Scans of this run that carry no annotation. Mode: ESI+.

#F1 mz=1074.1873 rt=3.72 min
strong (>30%): 286.1750
medium (5-30%): 171.0759 183.1502 203.0865 211.1442 245.1109 287.1756 337.1035 385.2384 584.2711 616.3022 658.2693 682.7919 698.6353 757.3167 797.3979 902.4120 930.1643 939.7356 978.8089 979.1346 983.8198

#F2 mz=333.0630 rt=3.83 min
strong (>30%): 149.0599 333.0590
medium (5-30%): 95.0190 105.0338 131.0023 156.0746 207.9793 224.0313 235.0170 239.9453 241.0467 242.9353 247.0861 303.0412 324.0921 331.2067
weak (<5%): 178.9983 244.9903 278.9939

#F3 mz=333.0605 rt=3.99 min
strong (>30%): 149.0598
medium (5-30%): 105.0329 106.0366 170.9846 188.9174 199.9662 200.8569 205.0747 211.0645 250.2469 331.2118
weak (<5%): 115.9557 119.0846 171.0292 171.0674 193.8948 196.9167 221.0972 236.8810 245.1093 266.9306 315.0716

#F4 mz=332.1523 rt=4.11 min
strong (>30%): 149.0575
medium (5-30%): 105.0332 131.0004 150.0623 191.0415 197.0185 223.9767 231.0787 233.9567 247.0858 255.9441 289.0312 289.1323 313.2030
weak (<5%): 171.9990 215.0162 215.0519 224.9381 252.9103 303.2206 312.9398

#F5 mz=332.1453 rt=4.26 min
strong (>30%): 105.0337 149.0587
medium (5-30%): 106.0391 172.8533 184.0411 247.0878 277.9341 314.2031
weak (<5%): 110.9720 146.9817 149.0150 150.0649 156.9552 181.9657 201.9419 202.9433 211.0700 275.1551 288.9258 306.9290 308.8979 313.2103

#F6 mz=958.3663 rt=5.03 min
strong (>30%): 136.0773 183.1505 226.1176 436.2560 716.3520
medium (5-30%): 173.1274 199.1072 211.1433 226.1542 268.1643 308.2021 313.1846 323.1770 340.1644 354.1727 387.1940 410.2363 413.7313 453.2449 500.2851 511.2836 624.3662

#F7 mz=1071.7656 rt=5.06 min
strong (>30%): 183.1493 211.1433 226.1190
medium (5-30%): 110.0700 209.0901 227.1203 323.1715 327.1649 354.1791 413.7302 436.2526 444.2369 448.2307 487.2672 511.2891 583.8306 640.3713 697.3942 729.4077 753.4378 946.5229 955.5306

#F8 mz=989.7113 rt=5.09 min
strong (>30%): 183.1497 211.1437 217.1341 226.1183 354.1758 436.2554 453.2432 697.3710
medium (5-30%): 110.0711 227.1185 305.1602 309.1543 327.1739 339.1973 355.1768 408.2699 511.2868 624.3778 640.3683 640.8773 641.3726 862.4819

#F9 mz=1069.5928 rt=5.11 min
strong (>30%): 183.1494 211.1431 226.1184 323.1708 697.3600
medium (5-30%): 101.0727 110.0736 227.1192 260.1064 309.1527 339.2055 354.1761 355.2296 415.2426 436.2579 453.2393 461.7582 470.2400 507.2211 584.3458 624.3705 762.4451

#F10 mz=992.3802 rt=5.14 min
strong (>30%): 183.1476 211.1428 226.1180 323.1754
medium (5-30%): 169.1282 198.1231 226.1558 227.1206 325.1820 355.1779 396.2258 436.2597 453.2492 470.2583 484.2523 493.2838 511.2850 533.3092 552.3082 598.2963 624.3659 640.3779

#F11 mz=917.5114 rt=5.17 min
strong (>30%): 183.1500 211.1445 226.1188 226.1553
medium (5-30%): 110.0716 115.0834 136.0770 212.1426 228.1285 261.1229 268.1641 323.1723 325.1861 354.1760 436.2573 453.2461 507.2233 511.2765 565.3275 598.2997 640.3837 697.3738

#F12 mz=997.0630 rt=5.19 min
strong (>30%): 183.1488 211.1420 226.1179 268.1281 286.1414 323.1697 381.2123 624.3685
medium (5-30%): 110.0715 115.0867 198.1229 260.1048 339.2002 354.1804 371.2263 399.2191 436.2526 440.2548 453.2447 507.2239 697.3610 862.4711

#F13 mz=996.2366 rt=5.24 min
strong (>30%): 183.1490 211.1447 226.1180
medium (5-30%): 159.0902 169.1361 185.0885 198.1231 205.1213 209.0903 212.1470 226.1557 268.1276 286.1404 323.1715 327.1651 354.1842 381.2100 426.2296 436.2499 448.2271 453.2474 624.3701

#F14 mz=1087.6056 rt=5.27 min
strong (>30%): 169.1333 183.1499 226.1207 227.1221 268.1319 399.2257 507.2306 511.2849
medium (5-30%): 198.1237 257.1181 286.1406 323.1725 327.1686 371.2263 381.2104 408.2599 426.2398 436.2489 448.2290 453.2381 624.3693 980.5484

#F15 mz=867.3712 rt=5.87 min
strong (>30%): 453.1657 454.1671
medium (5-30%): 185.0646 248.0932 262.1005 323.1107 323.1682 376.8466 453.2483 453.2804 455.1641 507.9065 513.1281
weak (<5%): 205.1300 337.1028 393.9363 472.2452 550.0444 572.3771 574.4551 625.5933 709.5620

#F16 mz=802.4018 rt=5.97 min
strong (>30%): 337.2732 338.2764 556.3045
medium (5-30%): 140.0707 170.0801 179.1783 196.8955 202.0265 220.0354 263.2368 294.0722 446.1334 538.3029 539.2888 557.3058 567.9564 586.3090 622.0277 649.5566 651.1258 739.9478 802.3985

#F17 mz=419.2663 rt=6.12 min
strong (>30%): 247.1229 265.1319
medium (5-30%): 121.0982 137.9237 140.0723 163.0313 181.9058 211.1023 215.0243 229.1052 237.0488 243.9510 250.9606 266.1341 267.1399 269.1236 273.2584 283.1411 309.1609 333.9489 341.0595 359.1085

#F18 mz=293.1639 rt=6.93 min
strong (>30%): 275.1520 293.1635
medium (5-30%): 239.1327 257.1399 276.1584
weak (<5%): 116.9595 119.0849 148.1083 151.1166 178.9763 240.1456 241.1407 243.1309 250.9322 252.1337 257.2175 258.1363 276.2303 277.1496 277.1757 281.9324

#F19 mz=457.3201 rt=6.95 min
strong (>30%): 275.1524 293.1634
medium (5-30%): 239.1316 257.1423 276.1581 277.1833 294.1648 311.1735
weak (<5%): 258.1436 277.1541 298.1709

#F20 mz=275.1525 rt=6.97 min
strong (>30%): 275.1523
medium (5-30%): 239.1297 257.1422
weak (<5%): 82.9786 84.9572 129.0123 145.0658 147.0424 169.0505 178.9572 181.9117 201.0745 204.1220 221.1730 227.1228 229.1396 231.1063 236.0979 240.1328 241.1686 258.1433 273.1675

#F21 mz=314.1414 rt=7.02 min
strong (>30%): 149.0605 275.1530 293.1635
medium (5-30%): 105.0329 116.9690 153.1462 183.0033 205.9276 234.1071 239.1317 257.1433 271.1044 273.1133 276.1578 277.1624 279.1836 291.1260 294.1668 309.1387
weak (<5%): 148.0938 189.0025 270.0766

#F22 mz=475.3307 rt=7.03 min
strong (>30%): 257.1396 275.1527 293.1671
medium (5-30%): 239.1303 276.1548 311.1778
weak (<5%): 187.0703 209.0406 220.9999 229.1709 233.0832 244.8701 258.1407 270.9292 275.3354 282.6907 295.1571 320.9863 331.2190 337.2196 373.0334 457.3271

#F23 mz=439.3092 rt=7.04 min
strong (>30%): 257.1435 275.1540 293.1671
medium (5-30%): 180.0085 209.0175 213.0745 216.9249 233.0691 258.1423 271.0442 276.1548 280.9975 294.1632 307.2025 319.0101 325.1681 359.0591 365.2979 369.1749 383.2063 407.0030 437.1187

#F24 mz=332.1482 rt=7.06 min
strong (>30%): 149.0593
medium (5-30%): 105.0318 150.0613 159.9957 167.0197 200.8885 201.0645 238.8772 243.0675 257.1405 271.1137 275.1495 276.1624 282.1613 291.1222 293.1641
weak (<5%): 149.0100 150.9744 174.9835 185.0296 203.0053 267.2308

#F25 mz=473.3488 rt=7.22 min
strong (>30%): 167.0208 217.1267 223.0492 303.1845 322.2266 359.2095 377.2209
medium (5-30%): 112.0269 131.0009 149.0123 224.0565 267.1663 285.1718 285.2410 286.1741 304.1854 321.1978 322.7276 341.1958 360.2162 378.2239 395.2368

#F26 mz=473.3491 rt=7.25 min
strong (>30%): 223.0478 303.1845 322.2250 377.2202
medium (5-30%): 130.9999 149.0120 167.0228 211.2073 217.1256 267.1636 268.1627 285.1738 285.2435 286.1770 304.1849 321.1915 322.1921 322.7260 323.2347 359.2102 360.2096 378.2248

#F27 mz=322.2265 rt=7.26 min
strong (>30%): 149.0110 167.0240 223.0467 303.1843
medium (5-30%): 84.9618 91.0578 98.9746 109.1023 112.0318 130.9996 132.8910 170.9913 267.1609 271.1596 283.1559 285.1722 285.2442 286.1793 287.1781 297.1112 301.1730 304.1908

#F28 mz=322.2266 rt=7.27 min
strong (>30%): 149.0108 223.0461 267.1585 285.1749 303.1839
medium (5-30%): 94.0195 98.9770 116.9852 128.9861 130.9985 134.9929 167.0217 171.0058 189.9701 215.0244 220.2132 273.2697 278.1117 301.1711 304.1850 304.2043 305.1952

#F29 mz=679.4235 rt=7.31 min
strong (>30%): 303.1844 359.2103
medium (5-30%): 268.1735 285.1747 285.2440 304.1861 305.1902 321.1928 337.1066 341.1980 351.2471 357.2271 360.2296 365.1331 375.2447 377.2185 395.1861 551.4034 569.4050 570.4107 587.4155
weak (<5%): 377.1760

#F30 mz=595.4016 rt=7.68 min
strong (>30%): 317.1784 335.1886
medium (5-30%): 318.1845 336.1919
weak (<5%): 109.1184 297.1415 301.2040 313.2755 319.1846 321.1697 335.2561 337.1963 353.2013

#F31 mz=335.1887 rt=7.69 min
strong (>30%): 317.1794 335.1894
medium (5-30%): 131.0028 139.0063 140.9857 149.0611 155.0028 157.0175 159.0137 165.0045 169.0114 171.0030 174.9886 176.9835 177.0228 185.0109 189.0053 198.9942 318.1837 319.1926 331.1335 333.1496

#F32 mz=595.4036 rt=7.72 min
strong (>30%): 317.1786 335.1900
medium (5-30%): 318.1804 336.1948
weak (<5%): 134.9944 145.0032 173.0207 177.1079 211.0827 301.1528 301.2021 319.1554 319.1873 323.1963 335.2360 336.1562 337.1594 337.1979 341.1671 353.2016 362.1854 579.3600

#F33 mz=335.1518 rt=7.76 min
strong (>30%): 317.1798 318.1791
medium (5-30%): 128.9846 130.9977 140.9832 143.0017 146.9968 149.0620 153.9916 157.0163 159.0056 165.0076 167.0030 172.9873 174.9904 183.0337 185.0113 189.0021 192.9928 203.0219 209.0073 301.1522

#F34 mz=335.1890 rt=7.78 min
strong (>30%): 317.1797 335.1908
medium (5-30%): 123.9767 128.9893 140.9830 146.9967 149.0606 155.0005 158.9944 160.9711 161.0109 165.0024 169.0344 172.9914 174.9896 175.0295 185.0130 189.0067 223.0424 318.1790 329.1088 333.2773

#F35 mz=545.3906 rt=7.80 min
strong (>30%): 317.1790 335.1893
medium (5-30%): 318.1810 336.1893
weak (<5%): 165.0120 169.0120 174.0012 193.0324 219.0187 257.1083 270.3320 280.0873 317.2983 331.2223 353.2013 369.0006 369.1950 414.6719 424.0481 427.1760 528.4821 545.3848

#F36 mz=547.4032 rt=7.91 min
strong (>30%): 311.1901 329.2000
medium (5-30%): 293.1787 312.1902 330.2038 331.2002
weak (<5%): 82.9885 187.1603 215.0164 237.2252 275.0421 294.1808 305.8330 313.2022 314.2207 315.1828 345.2208 357.3187 476.0059 494.0010 528.4800 545.3647

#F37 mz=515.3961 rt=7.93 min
strong (>30%): 167.0244 223.0484 231.1421 313.2039 331.2172 350.2571 387.2407
medium (5-30%): 112.0293 130.9995 149.0137 225.0457 240.1502 295.1918 313.2766 332.2240 335.2072 349.2315 350.7585 351.2593 369.2332 388.2399 405.2540

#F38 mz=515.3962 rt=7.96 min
strong (>30%): 223.0482 231.1415 313.2061 331.2158 350.2560 350.7562 387.2424
medium (5-30%): 112.0286 131.0014 149.0098 167.0205 194.1261 239.2409 240.1484 295.1935 313.2745 314.2074 332.2190 349.2332 351.2539 405.2523 406.2540

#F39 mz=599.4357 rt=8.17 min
strong (>30%): 337.2053
medium (5-30%): 319.1942 338.2076 355.2142
weak (<5%): 201.0872 245.0666 320.2051 321.2304 339.2014 341.2149 356.2198

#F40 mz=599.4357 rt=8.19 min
strong (>30%): 337.2061
medium (5-30%): 319.1945 320.2002 338.2082 355.2153 356.2211
weak (<5%): 95.0836 110.9763 149.1270 184.0719 203.1707 209.8772 295.1593 321.1971 321.2286 322.2094 324.0545 334.1790 339.2167 340.2195 360.2227 530.7200

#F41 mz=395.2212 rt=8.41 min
strong (>30%): 174.9892 189.0078
medium (5-30%): 116.9828 131.0013 132.9949 145.0160 148.9638 149.0119 156.9782 158.9932 167.0365 170.9980 173.0103 176.9870 177.0048 178.9994 185.0093 185.0456 191.0028 199.0253 205.0140 367.1967

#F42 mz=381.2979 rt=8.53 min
strong (>30%): 131.0003 153.0206 170.9953 174.9904 176.9881 185.0095 189.0062 191.0010 199.0265 203.0233
medium (5-30%): 140.9843 149.0104 151.0059 156.9802 157.0176 161.0100 171.0297 181.0531 186.0153 187.0050 195.0699 217.0354

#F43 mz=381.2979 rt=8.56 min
strong (>30%): 149.0102 151.0061 153.0197 157.0157 167.0370 170.9941 171.0320 174.9907 176.9836 185.0101 187.0065 189.0067 199.0254 203.0214
medium (5-30%): 130.9988 140.9838 142.9987 161.0095 172.9930 181.0519 191.0032 195.0687

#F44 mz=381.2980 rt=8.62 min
strong (>30%): 131.0001 170.9946 172.9921 174.9884 185.0091 189.0057 191.0016 199.0280 203.0230 381.2978
medium (5-30%): 142.9990 149.0116 153.0195 156.9796 157.0161 167.0386 171.0291 176.9845 181.0521 187.0039 205.0179 209.0815

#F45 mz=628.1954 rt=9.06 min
strong (>30%): 223.0643 299.0642 355.0705 356.0685 359.0270
medium (5-30%): 167.0543 224.0634 225.0437 266.9972 268.9724 269.9830 281.0507 285.0113 286.0142 287.0219 300.0597 342.0175 357.0666 360.0333 361.0548 371.1019 373.0742

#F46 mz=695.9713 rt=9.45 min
strong (>30%): 115.0802 159.1616 163.0916 176.1280 182.9151 221.1358 233.1732 262.2522 287.0028 309.2436 407.3010 415.2259 475.2989 533.3267 573.3567 574.3672 590.3788 591.3628 593.3814 649.4915 675.4466 675.9404

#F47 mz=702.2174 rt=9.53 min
strong (>30%): 223.0628 299.0636 355.0692 359.0304
medium (5-30%): 167.0573 184.0718 225.0421 266.9976 281.0517 285.0088 286.0110 300.0634 341.0169 356.0710 357.0687 360.0364 371.1030 372.1003 373.0820 429.0881 430.0849 445.1220

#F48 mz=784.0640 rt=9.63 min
strong (>30%): 184.0751
medium (5-30%): 185.0785 389.2559 563.3795 603.5333 621.4188
weak (<5%): 157.1235 173.0338 184.1206 204.0696 208.9182 273.1890 331.2041 447.2903 564.4129 602.5436 619.4026 621.3303 641.5869 679.4772 680.4802 737.5020

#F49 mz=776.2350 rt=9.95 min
strong (>30%): 299.0624 355.0710 356.0717 359.0277
medium (5-30%): 167.0551 223.0638 225.0413 225.0656 281.0531 285.0101 300.0597 303.0197 341.0168 357.0700 360.0312 361.0268 371.1010 372.1023 373.0778 429.0881 430.0925 445.1239

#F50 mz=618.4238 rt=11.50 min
strong (>30%): 331.9571 415.9759 477.9852 540.0016 558.0156
medium (5-30%): 125.0623 133.0989 208.9659 212.9160 248.9801 290.1347 329.9507 333.9547 351.9616 391.9882 393.9737 411.9835 413.9785 447.2639 455.9793 457.9797 475.9998

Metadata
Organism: Homo sapiens
Instrument: maXis
Clinical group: healthy
Method: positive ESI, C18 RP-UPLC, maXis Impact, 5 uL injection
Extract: methanol-water (4:1)
Material: breast milk
Repository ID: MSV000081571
